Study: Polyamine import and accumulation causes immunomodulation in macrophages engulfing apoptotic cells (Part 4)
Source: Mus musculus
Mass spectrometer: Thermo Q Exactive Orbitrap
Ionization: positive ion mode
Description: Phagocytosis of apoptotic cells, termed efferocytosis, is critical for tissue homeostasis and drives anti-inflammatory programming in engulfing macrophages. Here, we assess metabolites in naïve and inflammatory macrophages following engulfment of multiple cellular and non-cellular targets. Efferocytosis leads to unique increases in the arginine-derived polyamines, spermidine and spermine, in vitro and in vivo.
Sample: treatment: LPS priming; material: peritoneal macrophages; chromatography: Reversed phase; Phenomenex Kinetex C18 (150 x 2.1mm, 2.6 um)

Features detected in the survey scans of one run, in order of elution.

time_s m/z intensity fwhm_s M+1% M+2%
3 159.076 4.4e4 1 - -
4 82.066 5.9e4 30 - -
4 217.154 5.8e4 12 - -
4 154.996 5.4e4 4 - -
4 98.017 5.1e4 3 - -
4 111.024 4.3e4 3 - -
4 145.086 3.8e4 5 - -
5 112.029 6.1e4 3 - -
5 156.138 5.6e4 20 - -
5 153.077 4.6e4 8 - -
5 169.990 4.3e4 2 - -
5 160.969 5.0e4 4 - -
5 145.050 4.6e4 10 - -
5 187.959 4.2e4 3 - -
5 260.924 4.2e4 4 - -
5 170.081 3.9e4 4 - -
5 75.064 4.4e4 2 - -
5 190.966 4.1e4 6 - -
6 104.054 4.4e4 2 - -
6 202.975 4.3e4 3 - -
6 108.537 4.4e4 3 - -
6 114.022 4.0e4 3 - -
7 133.927 4.8e4 5 - -
7 173.001 4.6e4 2 - -
7 173.960 4.5e4 7 - -
7 153.138 4.1e4 7 - -
7 98.516 6.5e4 6 - -
7 154.997 6.1e4 5 - -
7 107.518 6.0e4 10 - -
7 141.102 4.5e4 4 - -
7 112.062 4.4e4 4 - -
7 109.065 4.3e4 6 - -
7 97.029 4.0e4 3 - -
8 171.034 4.4e4 2 - -
8 227.164 4.0e4 3 - -
8 129.054 6.0e4 13 - -
8 90.948 5.4e4 9 - -
8 188.128 3.8e4 2 - -
8 113.968 5.1e4 13 - -
8 154.086 5.1e4 10 - -
8 75.064 4.1e4 2 - -
9 140.070 5.8e4 4 - -
9 132.977 5.0e4 18 - -
9 217.998 4.9e4 7 - -
9 167.982 4.9e4 2 - -
9 116.966 4.6e4 7 - -
9 225.131 4.4e4 4 - -
9 160.969 4.0e4 3 - -
9 219.174 3.7e4 3 - -
9 154.983 5.3e4 19 - -
9 91.524 5.3e4 8 - -
9 169.990 5.3e4 4 - -
9 137.071 4.9e4 9 - -
9 136.087 4.6e4 7 - -
9 83.536 4.4e4 3 - -
9 173.128 4.3e4 3 - -
9 161.003 4.3e4 3 - -
9 170.081 5.2e4 2 - -
9 85.051 4.7e4 4 - -
10 108.537 4.6e4 3 - -
11 260.924 3.9e4 3 - -
11 102.037 6.5e4 7 - -
11 86.024 4.1e4 2 - -
11 213.112 3.8e4 4 - -
12 197.117 4.6e4 10 - -
12 140.070 5.0e4 3 - -
12 112.520 7.3e4 4 - -
12 164.070 5.4e4 23 - -
12 97.029 5.1e4 3 - -
12 114.026 5.0e4 3 - -
12 85.060 4.8e4 8 - -
12 130.522 3.9e4 2 - -
13 190.966 4.3e4 4 - -
13 83.050 3.8e4 2 - -
13 187.096 3.7e4 2 - -
13 110.522 8.5e5 4 - -
13 113.007 6.7e4 17 - -
13 97.065 6.0e4 15 - -
13 154.997 5.8e4 2 - -
13 130.123 5.4e4 3 - -
13 271.226 4.2e4 4 - -
13 140.985 4.0e4 3 - -
14 137.081 5.9e4 4 - -
14 116.082 5.6e4 14 - -
14 121.101 4.1e4 4 - -
14 120.024 1.6e5 7 - -
14 302.913 4.2e4 4 - -
15 149.956 8.7e4 16 - -
15 153.138 5.3e4 5 - -
15 157.988 5.3e4 4 - -
15 129.054 6.1e4 11 - -
16 154.996 6.0e4 3 - -
16 94.546 5.8e4 8 - -
16 96.056 4.6e4 2 - -
16 117.028 4.4e4 3 - -
16 104.054 4.3e4 6 - -
16 436.341 3.8e4 4 - -
16 227.163 3.8e4 5 - -
17 112.520 8.0e4 20 - -
17 178.086 5.5e4 20 - -
17 201.972 5.2e4 5 - -
17 81.521 1.3e6 28 - -
17 110.522 8.1e5 3 - -
17 183.985 6.0e4 10 - -
17 173.960 5.4e4 3 - -
17 217.998 5.2e4 2 - -
17 111.537 4.6e4 2 - -
17 124.076 3.6e4 3 - -
17 161.003 5.2e4 3 - -
17 86.024 4.3e4 5 - -
17 159.102 4.2e4 4 - -
18 117.102 5.4e4 18 - -
19 120.015 6.9e4 10 - -
19 141.054 5.7e4 3 - -
19 171.034 4.2e4 2 - -
19 85.051 4.1e4 3 - -
19 155.987 5.0e4 9 - -
19 188.978 4.9e4 18 - -
19 260.924 4.7e4 3 - -
19 199.975 3.9e4 4 - -
19 187.108 3.7e4 4 - -
19 126.077 5.9e4 29 - -
19 184.075 4.1e4 6 - -
20 110.522 9.5e5 14 - -
20 91.524 7.0e4 15 - -
20 109.065 4.9e4 20 - -
20 145.086 4.3e4 3 - -
20 142.061 4.2e4 3 - -
20 136.087 4.9e4 2 - -
20 271.226 4.5e4 4 - -
20 117.028 5.0e4 4 - -
20 107.518 4.5e4 7 - -
21 170.117 4.8e4 2 - -
21 199.029 4.2e4 10 - -
21 126.955 3.9e4 7 - -
21 133.927 4.5e4 3 - -
21 104.524 5.2e4 14 - -
21 140.032 5.2e4 9 - -
21 160.116 5.2e4 13 - -
21 170.081 4.9e4 10 - -
21 75.064 4.8e4 13 - -
21 161.003 4.2e4 2 - -
21 238.145 4.0e4 5 - -
22 140.070 5.7e4 6 - -
22 129.102 5.5e4 14 - -
22 172.028 4.4e4 2 - -
22 217.998 4.0e4 7 - -
22 101.509 6.3e4 15 - -
22 116.966 5.4e4 15 - -
22 303.920 5.2e4 13 - -
22 140.985 4.2e4 4 - -
22 129.055 5.9e4 5 - -
22 154.997 5.3e4 4 - -
22 171.034 4.5e4 2 - -
23 288.918 4.9e4 2 - -
23 185.988 4.5e4 11 - -
23 131.070 4.4e4 9 - -
23 100.033 2.7e5 25 - -
23 73.085 5.8e4 20 - -
23 79.520 5.5e4 2 - -
23 112.029 4.9e4 3 - -
23 187.107 4.1e4 3 - -
23 211.984 3.5e4 3 - -
24 159.065 3.6e4 6 - -
24 170.081 5.0e4 3 - -
24 197.117 4.7e4 5 - -
24 102.037 7.5e4 5 - -
24 138.480 4.5e4 9 - -
25 141.102 5.6e4 3 - -
25 184.075 4.9e4 9 - -
25 97.065 4.6e4 10 - -
25 169.990 4.2e4 5 - -
25 254.949 3.4e4 2 - -
25 149.956 6.0e4 11 - -
25 154.997 5.1e4 2 - -
25 113.035 4.9e4 9 - -
25 129.054 4.6e4 1 - -
25 142.967 4.3e4 6 - -
25 145.086 4.2e4 3 - -
25 85.052 4.0e4 4 - -
25 160.969 3.8e4 2 - -
25 197.153 5.6e4 15 - -
25 76.042 4.5e4 3 - -
25 173.081 3.5e4 2 - -
26 142.991 5.6e4 9 - -
26 137.082 5.2e4 11 - -
26 140.070 5.0e4 3 - -
26 147.990 4.7e4 15 - -
26 85.060 4.6e4 10 - -
26 167.982 4.3e4 4 - -
26 211.131 4.6e4 7 - -
26 104.054 4.6e4 6 - -
26 86.085 4.3e4 3 - -
26 128.118 4.1e4 5 - -
27 129.054 4.8e4 3 - -
27 191.001 4.3e4 3 - -
27 145.050 5.6e4 10 - -
27 131.070 4.5e4 7 - -
27 132.978 4.9e4 6 - -
27 136.087 4.8e4 6 - -
27 159.102 4.5e4 4 - -
27 98.017 4.2e4 3 - -
27 173.023 3.8e4 2 - -
28 176.952 4.9e4 4 - -
28 100.087 4.5e4 2 - -
28 83.537 4.1e4 3 - -
28 131.090 4.0e4 2 - -
28 109.516 5.9e4 7 - -
29 142.061 5.0e4 5 - -
29 129.054 5.6e4 4 - -
29 140.032 5.1e4 6 - -
29 288.918 5.1e4 4 - -
29 130.123 4.7e4 10 - -
29 180.044 4.1e4 4 - -
29 147.990 4.3e4 2 - -
29 85.048 4.1e4 4 - -
29 118.943 3.8e4 3 - -
30 120.024 1.7e5 14 - -
30 140.070 6.7e4 4 - -
30 86.024 5.1e4 6 - -
30 303.920 5.0e4 8 - -
30 141.055 4.9e4 3 - -
30 201.972 4.1e4 3 - -
30 190.967 3.7e4 2 - -
30 79.520 4.3e4 2 - -
30 165.091 3.7e4 4 - -
30 170.469 5.4e4 2 - -
31 137.096 6.0e4 9 - -
31 145.050 4.8e4 4 - -
31 173.081 4.6e4 4 - -
31 116.082 4.3e4 7 - -
31 112.029 5.5e4 5 - -
31 225.131 5.1e4 13 - -
31 74.099 4.8e4 3 - -
32 137.071 5.1e4 17 - -
32 113.968 4.5e4 3 - -
32 159.149 4.0e4 12 - -
32 167.020 3.9e4 3 - -
32 120.024 1.6e5 3 - -
32 129.055 5.5e4 3 - -
32 224.988 5.0e4 3 - -
32 135.945 4.1e4 2 - -
32 213.112 4.1e4 2 - -
33 153.077 5.7e4 11 - -
33 159.076 5.6e4 4 - -
33 226.011 4.6e4 11 - -
33 141.102 4.6e4 3 - -
33 104.054 4.1e4 3 - -
33 83.064 1.6e5 12 - -
33 138.480 5.1e4 2 - -
33 111.067 4.9e4 3 - -
34 94.545 3.0e5 3 - -
34 102.030 2.3e5 2 - -
34 90.523 1.8e5 2 - -
34 200.766 1.6e5 3 - -
35 99.014 1.4e6 3 - -
35 180.989 1.1e6 2 - -
35 235.000 1.1e6 3 - -
35 111.969 8.9e5 2 - -
35 155.993 5.7e5 2 - -
35 99.013 3.8e5 2 - -
35 196.016 2.8e5 4 - -
35 224.011 2.6e5 2 - -
35 328.914 2.6e5 2 - -
35 110.519 2.4e5 2 - -
35 87.005 2.3e5 3 - -
35 287.888 2.0e5 2 - -
35 302.913 2.0e5 2 - -
35 99.011 1.8e5 2 - -
35 205.437 1.6e5 3 - -
35 364.957 1.6e5 2 - -
35 96.961 1.6e5 2 - -
35 183.985 1.5e5 2 - -
35 173.023 1.5e5 2 - -
35 213.018 1.4e5 2 - -
35 154.983 1.3e5 2 - -
35 172.028 1.2e5 3 - -
35 142.959 1.2e5 4 - -
35 120.015 1.1e5 2 - -
35 154.997 1.1e5 3 - -
35 132.975 9.5e4 2 - -
35 155.987 8.6e4 2 - -
35 132.978 8.0e4 6 - -
35 202.975 7.0e4 3 - -
35 168.016 1.4e6 3 - -
35 271.916 1.4e6 2 - -
35 185.023 1.1e6 3 - -
35 129.979 6.6e5 3 - -
35 312.942 6.1e5 2 - -
35 116.036 5.5e5 3 - -
35 91.025 5.1e5 3 - -
35 139.963 4.5e5 3 - -
35 276.026 4.3e5 2 - -
35 218.033 4.1e5 2 - -
35 103.032 3.9e5 3 - -
35 156.984 3.8e5 2 - -
35 107.529 3.7e5 3 - -
35 104.529 3.6e5 3 - -
35 119.037 3.2e5 3 - -
35 253.010 2.7e5 2 - -
35 196.039 2.6e5 2 - -
35 68.994 2.4e5 2 - -
35 180.044 2.4e5 3 - -
35 155.990 2.4e5 4 - -
35 201.018 2.3e5 2 - -
35 72.938 2.2e5 3 - -
35 169.008 1.9e5 2 - -
35 83.518 1.9e5 2 - -
35 218.984 1.8e5 2 - -
35 111.537 1.6e5 2 - -
35 90.009 1.6e5 2 - -
35 143.011 1.5e5 3 - -
35 248.900 1.5e5 2 - -
35 401.873 1.4e5 1 - -
35 163.491 1.4e5 2 - -
35 230.889 1.3e5 2 - -
35 380.929 1.3e5 2 - -
35 86.518 1.2e5 2 - -
35 198.010 1.1e5 2 - -
35 158.981 1.1e5 2 - -
35 195.017 1.1e5 2 - -
35 187.002 1.1e5 2 - -
35 109.525 9.1e4 5 - -
35 154.985 7.9e4 2 - -
35 217.154 6.9e4 18 - -
35 91.543 4.0e5 3 - -
35 257.976 2.2e5 2 - -
35 192.061 2.1e5 2 - -
35 184.003 1.2e5 2 - -
35 121.028 1.2e5 1 - -
35 96.526 1.1e5 2 - -
35 174.994 1.1e5 2 - -
35 83.537 1.3e6 2 - -
35 343.144 1.2e6 2 33 -
35 100.025 1.1e6 2 12 25
35 141.051 1.0e6 2 10 13
35 94.547 8.4e5 2 - -
35 73.532 8.2e5 2 - -
35 95.523 7.0e5 3 - -
35 164.067 6.7e5 2 - -
35 124.041 5.7e5 2 - -
35 155.012 5.2e5 3 - -
35 82.014 3.9e5 2 - -
35 161.029 3.3e5 2 - -
35 169.045 2.8e5 2 - -
35 127.544 1.9e5 3 - -
35 186.018 1.8e5 2 - -
35 95.546 1.6e5 1 - -
35 260.924 1.1e5 3 - -
35 166.064 1.0e5 2 - -
35 133.968 9.9e4 2 - -
35 105.021 9.7e4 1 - -
35 300.644 8.8e4 3 - -
35 307.652 8.7e4 2 - -
36 94.546 1.3e6 2 - -
36 92.523 1.1e6 3 - -
36 102.533 7.5e5 3 - -
36 152.036 7.2e5 2 - -
36 171.005 5.0e5 3 - -
36 82.023 4.5e5 3 - -
36 147.989 3.1e5 3 - -
36 239.966 2.9e5 2 - -
36 118.035 2.8e5 2 - -
36 71.030 2.7e5 2 - -
36 280.992 2.4e5 2 - -
36 107.533 8.8e4 2 - -
36 84.960 1.3e6 3 - -
36 418.879 1.3e6 1 - -
36 282.904 1.3e6 1 - -
36 100.033 1.3e6 4 - -
36 102.971 1.1e6 3 - -
36 208.039 1.0e6 3 - -
36 120.981 8.8e5 3 - -
36 296.970 7.3e5 3 - -
36 162.007 6.7e5 3 - -
36 323.931 6.1e5 2 - -
36 101.528 5.1e5 3 - -
36 147.113 4.8e5 2 - -
36 261.960 4.8e5 2 - -
36 278.892 4.8e5 1 - -
36 273.954 4.8e5 3 - -
36 95.061 4.2e5 3 - -
36 232.928 4.1e5 2 - -
36 104.524 3.7e5 3 - -
36 91.524 3.4e5 3 - -
36 203.223 3.1e5 2 - -
36 79.520 2.9e5 3 - -
36 81.015 1.7e5 2 - -
36 88.525 1.6e5 3 - -
36 244.994 1.6e5 2 - -
36 67.511 1.1e5 3 - -
36 169.017 9.9e4 2 - -
36 486.866 9.7e5 1 - -
36 272.944 8.6e5 2 - -
36 204.957 6.3e5 2 - -
36 132.987 5.9e5 3 - -
36 340.931 4.4e5 2 - -
36 236.906 3.9e5 2 - -
36 372.882 3.8e5 2 - -
36 758.815 3.5e5 2 - -
